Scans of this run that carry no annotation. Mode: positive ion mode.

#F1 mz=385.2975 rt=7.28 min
376.758:414 368.322:999 365.186:414 341.211:383 339.725:446 324.219:425 314.873:446 301.181:383 281.026:457 264.811:414 219.909:393 189.043:595 159.081:393 148.947:425 147.056:542 146.061:510 135.968:383 93.029:468

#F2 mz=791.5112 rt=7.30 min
789.468:34 789.340:121 744.440:52 743.446:86 674.437:34 673.924:40 673.430:79 672.928:165 672.428:320 602.393:46 601.397:85 513.324:34 422.320:33 404.202:40 403.201:83 402.199:674 381.220:77 380.217:239 363.187:34 362.207:35 315.234:291 314.232:999 285.239:79 282.203:95 256.186:81 238.145:41 187.132:46 100.111:35

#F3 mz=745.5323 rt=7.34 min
745.525:999 743.504:661 742.485:160 741.469:115 701.398:112 669.307:101 663.347:144 660.469:99 626.434:92 614.348:97 579.462:160 567.406:162 521.184:99 480.402:92 439.347:146 394.245:119 391.213:90 385.172:90 368.288:92 339.193:103 285.246:196 267.171:119 233.185:115 217.194:130 212.210:124 195.117:97 180.144:90 178.141:124

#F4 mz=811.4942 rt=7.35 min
809.976:180 809.585:225 809.461:999 808.967:247 808.468:264 807.967:391 807.472:164 766.437:164 765.445:269 727.426:178 707.432:214 686.218:172 641.388:197 555.309:172 541.290:425 470.273:192 469.278:275 429.180:197 415.159:161 392.744:186 385.255:216 380.220:280 373.100:344 338.284:158 301.087:194 286.250:183 285.241:366 265.147:166

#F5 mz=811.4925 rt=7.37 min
809.461:999 808.974:169 808.474:269 767.444:405 765.441:324 741.453:283 723.421:172 709.923:161 679.407:174 667.389:190 654.375:250 653.382:278 651.403:201 651.368:240 611.366:226 569.328:220 555.322:223 543.300:188 542.290:332 541.295:504 469.278:414 385.177:182 367.232:166 365.227:201 314.227:218 301.089:321 285.241:201 183.129:188

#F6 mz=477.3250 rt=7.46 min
475.815:480 475.309:410 474.347:999 454.203:379 422.222:399 418.887:399 418.195:480 390.075:469 385.290:379 381.238:399 379.170:399 378.191:449 361.199:379 356.791:549 353.213:399 335.757:469 309.118:429 308.202:449 285.280:399 283.152:399 267.803:410 263.243:399 247.241:429 211.067:500 199.100:589 195.184:449 193.010:410 122.092:449

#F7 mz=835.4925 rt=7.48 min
833.456:708 831.435:433 819.480:548 795.502:486 789.427:469 747.374:424 707.362:999 675.363:760 623.319:460 621.296:477 620.308:504 555.329:451 537.261:663 526.294:477 524.282:451 510.286:469 509.226:522 477.216:522 429.156:495 397.195:469 365.226:601 323.174:460 319.161:504 318.223:424 225.147:433 224.097:504 169.104:477 121.100:663

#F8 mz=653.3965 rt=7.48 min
651.415:348 562.408:304 493.351:348 491.349:422 477.339:326 471.289:281 470.276:407 469.272:999 466.290:274 428.197:274 425.174:555 382.362:281 313.279:281 304.110:333 285.246:799 267.168:326 257.194:281 253.061:304 232.165:267 229.214:304 217.117:274 216.145:274 212.206:340 207.100:392 199.158:444 185.047:496 167.089:281 95.088:281

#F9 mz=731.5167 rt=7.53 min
731.506:999 729.434:79 714.452:60 687.328:54 683.349:46 662.839:50 625.517:52 616.283:63 549.372:85 539.402:50 531.356:59 518.313:48 484.341:46 469.756:45 385.282:51 361.297:60 290.307:55 281.176:74 272.182:57 263.120:52 235.122:45 174.097:46 167.110:56 159.113:54 159.076:46 135.120:48 108.964:49 107.051:46

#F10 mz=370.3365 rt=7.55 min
370.331:999 368.387:69 368.177:59 361.169:81 353.329:116 352.315:227 338.127:59 310.286:110 309.270:58 308.300:64 303.191:59 301.129:55 211.147:81 189.089:59 159.091:61 120.112:55 106.085:238 106.038:59 105.064:70 95.085:72 54.056:55

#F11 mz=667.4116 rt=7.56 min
667.405:999 665.464:94 665.379:65 664.466:151 664.362:46 663.509:58 649.417:77 646.533:49 501.249:48 489.320:75 469.276:113 440.199:51 435.165:48 414.155:46 413.216:67 377.172:64 363.252:48 347.226:49 313.226:46 285.241:55 283.232:56 229.145:50 216.921:46 201.131:46 193.117:51 189.067:47 120.088:45 117.056:53

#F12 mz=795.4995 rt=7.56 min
793.471:999 792.359:219 791.445:253 791.353:226 780.487:188 734.371:154 667.407:185 625.328:236 619.756:157 613.252:188 567.280:264 546.413:168 483.863:154 470.273:192 469.277:174 455.203:178 448.186:161 439.350:164 402.209:154 380.204:154 379.210:154 347.182:222 340.128:154 314.242:171 283.226:154 237.113:181 161.130:164 109.102:346

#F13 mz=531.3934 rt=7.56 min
531.387:999 529.374:71 463.243:65 403.231:65 349.170:73 313.276:75 302.252:75 242.212:78 233.197:71 182.032:101 109.099:67

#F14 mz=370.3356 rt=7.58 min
370.330:999 352.328:101 345.834:66 345.231:97 327.251:67 310.280:73 309.275:156 309.181:79 305.243:79 299.243:66 298.314:88 258.277:84 251.133:66 238.113:107 187.966:77 182.086:105 143.084:84 142.091:66 107.090:86 106.086:388

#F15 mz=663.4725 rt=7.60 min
663.463:999 661.394:129 659.481:80 648.350:110 645.415:89 629.390:78 587.296:82 510.096:80 501.315:78 483.372:101 414.308:82 391.329:78 375.284:78 374.748:106 338.244:80 319.228:139 317.141:87 312.268:85 292.192:82 291.196:85 278.200:89 277.129:89 249.103:87 245.136:80 219.098:175 215.154:97 189.125:95 123.114:91

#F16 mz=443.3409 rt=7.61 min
441.345:737 441.279:672 441.172:754 415.768:655 406.374:622 406.137:590 384.196:918 378.688:705 335.151:606 323.248:705 315.180:590 299.029:639 290.232:770 287.279:590 271.105:705 267.096:754 262.129:606 184.844:999 175.070:786 162.977:688

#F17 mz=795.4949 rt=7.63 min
793.470:999 777.467:124 673.905:119 668.410:151 667.403:167 635.464:154 633.418:119 578.454:119 565.261:119 557.423:151 490.178:119 470.287:178 469.271:270 380.218:175 371.199:119 349.243:116 349.187:224 347.173:194 313.274:175 305.172:116 286.244:200 285.242:186 266.140:146 227.133:119 185.198:116 159.115:146 149.056:124 109.032:130

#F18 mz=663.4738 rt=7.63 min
649.439:533 645.393:444 623.506:466 614.252:444 583.746:500 501.345:577 486.396:444 485.368:777 484.364:744 483.358:932 475.323:488 469.298:577 468.531:455 357.199:511 345.245:455 318.190:511 313.270:999 296.093:466 266.166:633 263.142:677 245.139:788 229.131:500 227.126:744 186.044:455 158.965:477 135.080:610 111.076:455 99.081:477

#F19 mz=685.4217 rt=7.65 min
683.458:216 683.403:445 668.481:210 652.446:152 650.459:149 617.319:152 509.360:152 508.369:399 507.364:999 498.309:347 497.304:637 475.326:207 447.019:155 430.167:241 429.174:585 349.253:168 337.201:183 314.325:201 301.092:241 279.156:195 243.075:189 224.138:149 185.042:177 171.101:198 165.126:158 162.104:149 149.134:168 139.154:186

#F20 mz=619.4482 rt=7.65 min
600.430:621 600.371:590 599.383:575 577.287:605 557.355:787 475.323:757 453.319:605 424.297:651 423.293:575 418.300:636 405.391:772 400.206:727 355.141:545 333.066:545 329.252:727 314.279:590 291.240:636 286.110:560 284.234:560 269.221:545 243.934:636 222.128:636 220.133:696 203.049:605 199.129:590 176.148:590 135.113:605 110.082:999

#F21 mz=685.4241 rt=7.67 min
683.466:443 683.383:644 683.299:419 667.402:451 651.308:403 641.386:500 603.810:403 541.292:532 508.371:483 507.367:725 498.307:523 497.303:999 485.236:419 469.284:564 429.172:572 385.185:588 374.119:403 347.183:451 313.269:564 303.104:395 297.165:636 289.003:403 285.234:556 239.235:387 185.087:451 185.037:387 159.070:379 127.043:419

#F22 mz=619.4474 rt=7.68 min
617.408:463 617.341:500 616.391:925 598.433:684 584.873:888 577.263:444 547.395:703 530.356:777 522.214:759 515.374:703 512.288:888 507.784:703 492.243:703 368.823:684 367.002:666 336.869:777 315.226:722 315.055:629 300.049:648 291.196:795 235.174:703 226.076:851 209.075:999 191.098:740 172.117:666 156.142:722 149.129:925

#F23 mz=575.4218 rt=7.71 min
573.422:666 544.206:703 531.332:462 513.357:666 442.738:814 396.339:684 361.249:814 349.241:722 346.298:944 338.248:999 336.322:777 315.177:962 305.173:684 279.147:832 235.127:777 234.116:722 219.149:796 203.147:648 185.134:740 155.104:666 151.115:906 147.073:796 130.076:814 128.055:832 109.101:814

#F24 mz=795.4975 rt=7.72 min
793.472:999 792.369:116 778.596:99 777.478:158 704.969:116 667.386:126 657.493:101 644.354:128 635.443:155 633.447:149 631.415:109 619.455:210 602.389:97 567.290:128 563.447:97 542.310:113 470.284:241 469.278:382 419.213:97 352.238:122 314.230:141 313.266:147 285.241:187 275.197:151 267.156:97 254.148:103 227.127:103 211.205:101

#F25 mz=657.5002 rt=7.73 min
657.490:999 655.407:102 655.394:128 654.397:110 653.424:104 642.501:73 641.447:100 556.311:73 539.282:89 493.389:86 482.420:84 481.422:186 479.378:71 469.282:71 439.361:102 373.347:74 315.202:100 313.268:80 311.254:78 307.071:73 285.237:106 267.174:71 243.084:84 227.138:100 226.948:78 189.172:82 163.079:93 147.112:84

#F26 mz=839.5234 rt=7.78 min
837.490:999 836.483:411 835.478:110 819.308:137 759.242:105 758.831:110 711.388:119 709.380:310 707.368:117 680.364:105 624.272:105 567.260:135 539.331:103 497.308:159 449.180:101 427.141:121 399.200:99 385.178:108 357.004:110 350.237:101 305.214:99 295.162:99 286.241:115 285.235:251 234.195:101 221.153:103 215.139:99 177.003:101

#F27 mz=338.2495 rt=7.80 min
336.361:641 336.263:567 336.217:492 235.127:507 227.032:999 165.088:731 136.084:552

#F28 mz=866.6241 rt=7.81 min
809.538:661 801.466:617 798.426:867 797.497:661 796.470:999 795.466:720 699.309:764 644.393:750 619.022:617 446.855:661 438.176:970 418.337:720 414.832:837 383.370:617 329.183:661 302.100:676 301.082:720 299.074:720 293.053:705 285.131:602 285.098:617 281.064:661 226.949:720 221.177:705 221.097:646 189.100:705 133.101:602 98.974:661

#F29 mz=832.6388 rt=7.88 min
829.575:641 829.326:678 828.525:826 759.084:715 749.395:543 737.438:999 711.383:851 709.425:654 690.412:543 669.389:555 664.383:543 661.326:826 637.342:543 606.274:666 588.045:580 549.516:580 518.325:530 471.263:567 374.109:543 313.233:530 259.081:530 255.128:703 251.130:518 226.949:518 149.132:530 149.103:555 121.100:530 98.032:518

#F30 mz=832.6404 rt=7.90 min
830.621:999 830.442:476 829.490:420 821.914:436 801.483:388 763.466:404 761.872:380 714.411:507 705.330:436 704.276:404 650.354:523 604.427:690 597.293:507 581.252:404 535.203:428 431.188:388 421.342:396 392.285:428 329.081:388 313.271:460 299.067:531 259.122:373 259.077:404 226.953:412 219.181:412 176.104:380 141.058:444 108.987:420

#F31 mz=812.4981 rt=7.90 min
810.642:999 810.477:142 809.465:190 793.640:463 793.469:199 792.636:718 778.480:409 777.474:903 775.628:208 774.615:294 765.441:302 757.615:138 756.610:141 748.430:137 747.421:140 738.607:188 720.585:139 707.433:345 653.386:282 541.298:367 470.280:152 469.275:613 394.339:170 378.300:184 373.111:174 331.186:154 301.087:380 285.239:152

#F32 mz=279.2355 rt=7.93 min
277.174:561 277.143:438 261.227:438 260.238:472 246.175:505 238.187:516 237.923:494 237.153:460 219.217:505 213.926:460 212.201:528 209.155:831 206.133:494 198.179:550 184.187:516 177.165:460 173.132:797 149.133:483 149.017:516 137.134:842 135.115:550 125.092:427 124.117:483 123.113:887 121.100:999 109.099:460 95.083:954 94.070:494

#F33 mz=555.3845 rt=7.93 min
553.338:375 553.307:295 553.185:342 535.364:382 526.371:335 525.362:999 524.354:831 523.349:878 495.355:315 493.344:617 452.228:335 407.241:315 398.739:302 396.259:268 393.159:268 359.265:322 292.149:288 290.114:288 281.240:275 275.168:348 261.121:281 220.098:509 217.100:302 197.048:275 190.085:295 182.078:275 156.065:281 134.060:476

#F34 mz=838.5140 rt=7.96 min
836.480:557 835.635:552 835.474:999 820.477:271 803.470:317 797.437:338 793.462:474 731.409:286 685.421:271 661.327:260 623.321:266 570.332:364 551.281:255 534.268:281 513.226:286 509.264:354 485.233:271 463.242:406 414.738:266 411.159:427 365.200:344 357.143:682 331.191:291 315.103:333 291.118:297 237.202:255 223.136:250 155.104:266

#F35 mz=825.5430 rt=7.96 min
823.514:999 822.505:376 821.510:727 807.514:277 791.498:415 790.485:336 665.382:257 642.408:341 569.292:430 547.530:232 498.322:282 497.303:519 469.276:257 425.155:227 383.171:277 373.139:227 347.135:227 344.252:272 315.117:218 314.277:262 313.293:257 300.149:222 285.243:356 244.088:218 224.201:242 185.040:242 173.093:222 137.094:227

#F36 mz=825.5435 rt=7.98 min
825.535:999 823.659:92 823.508:208 822.516:122 821.499:148 805.505:58 792.489:70 778.422:72 735.473:62 709.399:62 707.424:76 693.375:62 692.374:67 691.357:67 671.415:57 670.361:72 642.393:113 588.292:57 569.307:58 526.400:58 498.311:72 497.304:285 481.223:57 469.275:114 452.266:66 351.215:87 313.325:60 285.243:90

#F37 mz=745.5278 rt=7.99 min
745.521:999 743.504:586 742.485:68 742.429:68 599.540:82 583.460:68 574.385:71 567.427:95 561.458:71 501.365:70 471.229:68 452.347:68 425.275:68 419.156:70 394.226:74 393.234:70 371.182:70 353.236:66 350.231:66 333.281:70 332.225:77 325.167:70 285.280:70 285.174:65 254.139:76 224.159:65 171.101:93 127.048:74

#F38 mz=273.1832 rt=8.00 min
273.179:999 271.249:44 271.121:41 271.088:59 263.049:42 255.172:50 248.235:91 247.230:63 232.153:63 231.218:146 230.218:327 229.214:190 213.214:44 212.210:94 211.202:145 195.201:54 154.134:54 147.078:59 116.970:51 107.085:67 101.056:51 91.054:63

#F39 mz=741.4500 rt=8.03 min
739.463:999 738.469:367 737.455:544 723.434:326 687.513:360 578.489:340 577.445:380 561.440:469 560.456:394 557.417:849 497.312:340 477.019:353 472.227:320 463.261:320 443.178:408 429.347:387 415.330:313 393.221:360 373.112:380 362.706:408 313.237:347 292.216:313 285.241:489 281.136:476 275.205:340 273.191:326 247.210:313 151.112:367

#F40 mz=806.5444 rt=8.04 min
803.482:399 802.461:256 778.474:263 777.474:999 765.426:256 747.425:396 746.862:182 735.424:188 720.575:195 653.384:600 644.373:178 641.380:204 581.298:175 541.289:370 526.276:165 470.293:165 469.276:895 466.548:201 433.327:260 415.167:230 373.114:266 331.188:230 285.246:451 285.102:198 274.185:182 273.128:165 211.210:195 181.040:182

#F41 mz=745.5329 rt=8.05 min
745.523:999 743.503:350 729.542:70 727.501:66 699.453:46 615.394:47 587.351:42 584.455:43 562.463:74 561.450:43 452.330:44 447.243:55 409.140:46 404.159:50 394.220:47 376.288:43 367.098:61 349.193:51 299.236:46 287.240:47 286.249:64 285.248:51 285.041:48 265.148:48 264.915:42 201.160:46 190.093:56 183.170:42

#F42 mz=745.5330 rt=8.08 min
745.523:999 743.500:97 742.531:27 699.358:32 647.425:23 588.446:23 563.387:25 561.446:24 549.419:34 549.023:25 508.409:26 451.226:26 446.259:26 440.438:27 403.255:26 377.219:23 351.264:24 345.239:25 305.184:28 298.177:28 256.085:24 249.138:26 217.109:23 192.093:29 187.130:24 184.077:26 170.108:23 153.152:28

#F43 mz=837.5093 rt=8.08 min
837.497:999 835.470:162 834.247:101 833.633:170 793.457:150 791.457:172 709.370:113 707.357:146 693.449:103 661.362:160 661.320:212 637.317:127 620.330:135 597.364:127 597.291:310 581.287:113 580.269:136 557.262:224 507.216:103 497.231:129 495.287:111 475.234:125 457.207:154 397.149:194 373.107:142 315.101:127 299.068:111 259.078:131

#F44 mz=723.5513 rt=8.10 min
721.517:195 707.529:177 706.524:312 705.529:569 688.521:384 687.523:999 671.519:116 670.505:137 669.509:210 652.496:118 651.491:161 615.469:146 597.465:125 345.357:107 319.262:146 318.208:121 317.213:209 291.200:123 273.183:218 266.216:139 255.173:195 243.143:121 189.127:146 187.111:109 173.132:112 149.130:207 147.113:230 119.089:139

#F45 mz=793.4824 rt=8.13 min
776.473:133 750.430:188 749.443:250 747.434:380 735.424:158 719.436:215 706.424:154 691.436:146 653.387:161 631.417:215 570.331:140 565.261:177 555.315:313 541.295:323 485.239:131 470.271:181 469.276:999 468.872:125 452.194:129 385.177:169 349.230:209 348.178:150 347.178:428 316.107:121 309.246:123 301.092:123 285.235:221 185.040:154

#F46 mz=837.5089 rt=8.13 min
837.497:999 835.478:245 833.627:117 803.494:210 793.454:141 711.425:137 711.383:135 708.371:135 707.372:214 665.388:144 662.315:141 661.327:133 640.408:128 621.289:117 582.259:161 581.251:221 554.300:177 492.270:117 425.174:166 397.144:133 385.181:130 373.117:155 333.219:124 315.116:161 313.277:119 302.107:122 226.950:230 149.088:133

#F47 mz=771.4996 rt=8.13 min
754.498:161 753.478:120 633.437:122 610.434:159 609.432:236 592.427:136 591.425:271 589.421:122 575.424:155 574.429:124 573.410:171 533.379:149 495.370:110 478.348:138 381.235:254 363.215:173 311.179:126 286.245:313 285.241:999 273.179:220 271.165:128 240.256:120 233.152:441 227.133:118 138.108:118 109.097:108 103.042:110 75.020:116

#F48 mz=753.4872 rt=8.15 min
751.462:308 735.467:311 734.640:202 594.436:513 593.439:989 577.432:328 576.431:453 575.426:999 574.417:298 573.414:314 572.425:225 557.408:337 545.408:265 452.240:235 451.234:235 441.244:215 383.232:205 365.229:288 297.131:268 291.197:265 286.243:377 285.242:728 261.199:308 226.944:261 201.106:205 201.031:258 171.099:291 147.077:248

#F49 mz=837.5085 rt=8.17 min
837.497:999 835.481:112 834.625:90 834.482:82 833.557:80 823.523:81 803.481:122 793.463:136 791.451:82 776.057:84 773.490:75 692.867:88 680.404:96 679.406:200 668.410:87 637.410:77 637.295:97 623.292:75 581.266:78 569.250:77 559.361:75 497.302:77 495.294:109 394.162:75 379.224:78 373.105:85 271.221:74 226.951:88

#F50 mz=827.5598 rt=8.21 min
827.549:999 825.966:76 825.541:280 824.520:131 823.512:128 798.479:65 793.633:69 791.474:82 766.727:65 755.443:68 695.453:65 665.482:60 629.447:66 623.315:63 621.349:63 597.325:65 571.318:98 551.304:69 541.202:60 498.312:134 497.306:131 361.184:75 350.213:62 313.266:60 290.151:69 240.234:60 226.958:71 122.105:65

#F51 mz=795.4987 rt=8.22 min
795.487:999 793.585:45 793.469:553 792.460:35 791.460:51 777.478:39 750.449:33 749.449:72 747.449:31 707.439:30 694.418:29 691.437:40 653.390:58 569.401:29 560.437:49 559.436:79 541.294:56 470.280:115 469.279:100 385.214:29 371.166:32 313.284:29 301.091:36 286.240:42 285.240:96 255.178:29 229.143:35 185.041:41

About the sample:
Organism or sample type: Cyanobacteria
Instrument: maXis
Preparation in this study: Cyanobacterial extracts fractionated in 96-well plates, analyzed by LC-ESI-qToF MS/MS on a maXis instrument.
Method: LC-ESI-qToF MS/MS, maXis
Data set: Cyanobacteria
